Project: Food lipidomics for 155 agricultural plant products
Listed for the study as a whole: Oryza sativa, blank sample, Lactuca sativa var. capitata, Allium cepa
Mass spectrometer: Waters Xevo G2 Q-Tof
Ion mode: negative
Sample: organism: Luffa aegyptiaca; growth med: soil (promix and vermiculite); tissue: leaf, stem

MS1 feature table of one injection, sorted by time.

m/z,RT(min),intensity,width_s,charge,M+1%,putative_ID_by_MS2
714.5090,4.21,5.6e4,7,1,45,PE 34:2; C39H74NO8P [M-H]-
747.5190,4.21,3.2e4,7,1,43,PG 34:1; C40H77O10P [M-H]-
1505.0662,4.21,5.1e3,9,1,110,
661.4808,4.21,1.7e3,8,1,46,
1472.0721,4.21,1.6e3,7,1,63,
1464.0246,4.21,1.2e3,7,1,54,
1496.0581,4.21,1.1e3,7,-,-,
1594.1047,4.21,8.7e2,10,-,-,
848.5607,4.21,8.6e2,11,-,-,
823.5592,4.24,1.7e4,8,1,51,
840.5739,4.24,8.2e3,11,1,45,
987.6288,4.24,3.5e3,6,1,61,
699.5007,4.24,1.3e3,9,-,-,
950.5445,4.24,1.0e3,9,-,-,
1493.0529,4.24,9.7e2,7,-,-,
687.4987,4.27,4.5e3,7,1,40,
1498.0840,4.31,9.7e2,10,-,-,
749.5342,4.33,4.6e4,5,1,42,PG 34:0; C40H79O10P [M-H]-
1501.0739,4.33,3.3e3,4,-,-,
963.6258,4.33,2.1e3,6,-,-,
849.4599,4.33,1.3e3,7,-,-,
746.5705,4.34,2.5e3,6,-,-,
849.5774,4.34,2.1e3,6,1,47,
811.5541,4.34,1.5e3,7,-,-,
1533.1079,4.34,9.1e2,7,1,108,
828.5772,4.36,2.1e4,11,1,53,
740.5256,4.38,1.2e4,5,1,40,PE 36:3; C41H76NO8P [M-H]-
775.5483,4.38,1.0e3,5,-,-,
776.5525,4.38,8.2e2,5,-,-,
837.5797,4.40,8.3e3,9,-,-,
778.5578,4.40,3.1e3,9,1,55,
766.5403,4.40,1.0e3,8,-,-,
801.5541,4.40,9.8e2,6,-,-,
816.5780,4.43,1.1e4,6,1,46,PC 35:2; C43H82NO8P [M+HCOO]-
728.5259,4.43,8.5e3,6,1,45,PE 35:2; C40H76NO8P [M-H]-
837.5744,4.43,6.8e3,10,-,-,
411.3844,4.43,6.3e3,6,-,-,
854.5843,4.43,2.9e3,6,-,-,
713.5093,4.43,2.0e3,10,-,-,
842.5943,4.43,1.8e3,9,1,56,
